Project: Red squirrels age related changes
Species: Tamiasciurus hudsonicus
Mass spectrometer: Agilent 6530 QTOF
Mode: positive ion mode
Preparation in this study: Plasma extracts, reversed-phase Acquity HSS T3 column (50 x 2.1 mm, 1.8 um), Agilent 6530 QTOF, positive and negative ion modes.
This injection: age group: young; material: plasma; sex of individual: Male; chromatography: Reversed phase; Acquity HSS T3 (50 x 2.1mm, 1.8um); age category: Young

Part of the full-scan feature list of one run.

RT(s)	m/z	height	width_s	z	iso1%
1731	895.738	7.0e3	43	-	-
1731	167.069	3.5e3	31	-	-
1735	129.030	2.9e3	149	-	-
1736	608.998	3.7e3	194	-	-
1736	305.019	2.8e3	5	-	-
1737	829.707	3.2e3	10	1	59
1739	882.761	3.6e3	38	1	60
1739	903.750	4.3e3	31	1	63
1739	393.298	4.0e3	115	-	-
1740	881.757	5.6e3	62	-	-
1741	673.594	2.8e3	3	1	57
1741	923.757	2.7e3	29	-	-
1741	949.730	6.1e3	21	1	73
1741	185.110	2.8e3	36	-	-
1743	702.734	5.7e3	11	1	42
1743	921.001	3.0e3	17	-	-
1743	215.011	2.7e3	20	-	-
1743	940.019	8.0e3	15	1	34
1743	909.029	7.5e3	21	-	-
1743	101.961	4.9e3	20	-	-
1743	609.147	3.5e3	20	-	-
1744	182.988	5.7e3	20	-	-
1744	687.742	5.3e3	20	-	-
1744	906.016	2.7e3	4	-	-
1745	135.928	2.8e3	39	-	-
1746	908.025	1.2e4	21	-	-
1746	935.999	4.2e3	20	-	-
1746	155.011	3.2e3	20	-	-
1746	905.008	2.8e3	8	-	-
1747	173.974	6.5e3	20	-	-
1747	74.088	4.0e3	20	-	-
1747	883.004	3.9e3	20	1	61
1748	186.998	1.3e4	20	-	-
1748	159.992	5.4e3	20	1	19
1749	145.960	1.4e4	20	-	-
1749	138.976	3.5e3	20	-	-
1750	894.951	3.3e3	17	-	-
1750	895.982	7.5e3	16	1	61
1751	671.742	1.3e4	20	-	-
1751	672.755	7.3e3	20	-	-
1752	882.000	5.7e3	21	-	-
1754	923.014	7.7e3	21	1	45
1754	167.022	6.8e3	20	-	-
1754	905.012	2.6e3	12	-	-
1754	129.978	3.6e3	216	-	-
1755	910.024	4.2e3	20	1	49
1755	661.794	3.7e3	10	-	-
1756	949.996	8.6e3	21	-	-
1756	174.970	7.5e3	20	-	-
1756	660.792	7.1e3	10	-	-
1756	143.037	4.7e3	21	-	-
1756	821.884	3.3e3	20	-	-
1757	169.996	5.4e3	20	-	-
1757	176.966	4.6e3	20	-	-
1757	685.726	3.2e3	14	1	52
1757	369.421	4.7e3	20	-	-
1757	673.763	4.5e3	21	-	-
1757	685.719	3.3e3	6	1	50
1758	141.000	1.1e4	20	-	-
1758	922.267	9.0e3	22	-	-
1759	167.079	3.8e3	20	-	-
1759	98.957	2.7e3	20	-	-
1760	882.763	3.0e3	2	1	63
1760	870.937	1.0e4	7	1	62
1760	925.994	3.4e3	20	-	-
1761	892.938	5.2e3	9	1	67
1761	950.999	5.5e3	21	1	46
1761	891.955	2.9e3	20	-	-
1762	906.012	3.5e3	16	-	-
1763	881.758	5.2e3	17	1	68
1763	155.003	3.2e3	18	-	-
1763	687.566	2.9e3	18	-	-
1764	949.729	8.0e3	16	1	72
1764	908.777	5.7e3	18	-	-
1764	871.701	5.5e3	7	-	-
1764	892.689	4.8e3	3	-	-
1764	159.983	4.6e3	18	-	-
1764	903.747	3.1e3	10	-	-
1764	891.711	2.9e3	8	-	-
1764	629.550	2.8e3	7	-	-
1764	919.737	2.6e3	19	-	-
1764	939.757	3.0e3	18	1	49
1764	98.962	2.8e3	18	-	-
1765	186.982	1.4e4	18	-	-
1765	173.962	6.1e3	18	-	-
1765	182.974	5.8e3	17	-	-
1765	369.352	4.8e3	18	-	-
1765	909.753	4.1e3	18	-	-
1767	685.547	3.8e3	13	1	39
1767	905.761	3.6e3	17	1	62
1767	701.554	3.0e3	16	-	-
1768	140.995	1.1e4	18	-	-
1768	671.576	1.1e4	18	-	-
1768	705.583	4.3e3	18	-	-
1768	393.299	3.9e3	18	-	-
1768	158.012	2.7e3	18	-	-
1768	176.953	4.5e3	18	-	-
1768	892.697	2.8e3	7	1	68
1768	97.969	2.7e3	18	-	-
1769	683.540	7.9e3	18	-	-
1769	133.930	4.0e3	18	-	-
1769	169.984	5.2e3	18	-	-
1769	717.587	3.1e3	18	1	51
1769	695.577	3.0e3	18	1	60
1769	214.988	2.8e3	14	-	-
1770	158.999	3.6e3	16	-	-
1770	706.599	3.1e3	18	-	-
1771	99.969	1.2e4	18	-	-
1771	174.957	7.1e3	18	-	-
1771	684.544	4.5e3	17	-	-
1771	74.097	4.1e3	18	-	-
1771	305.019	2.9e3	14	-	-
1772	145.955	1.4e4	18	-	-
1773	934.732	2.8e3	10	-	-
1775	723.734	2.6e3	10	1	63
1775	142.990	4.5e3	18	-	-
1776	632.636	1.5e4	10	1	48
1776	695.701	5.2e3	10	-	-
1776	138.972	3.3e3	18	-	-
1776	141.959	1.4e4	18	-	-
1776	608.999	3.6e3	18	-	-
1778	143.031	5.0e3	18	-	-
1778	933.729	4.5e3	18	-	-
1780	101.965	4.8e3	18	-	-
1780	925.735	3.8e3	18	-	-
1780	305.021	3.2e3	4	-	-
1781	705.763	2.6e3	11	-	-
1783	939.015	3.8e3	16	-	-
1783	185.129	2.6e3	19	-	-
1786	182.987	5.5e3	8	-	-
1788	820.885	2.8e3	8	-	-
1793	840.918	3.9e3	9	-	-
1795	820.871	2.8e3	7	-	-
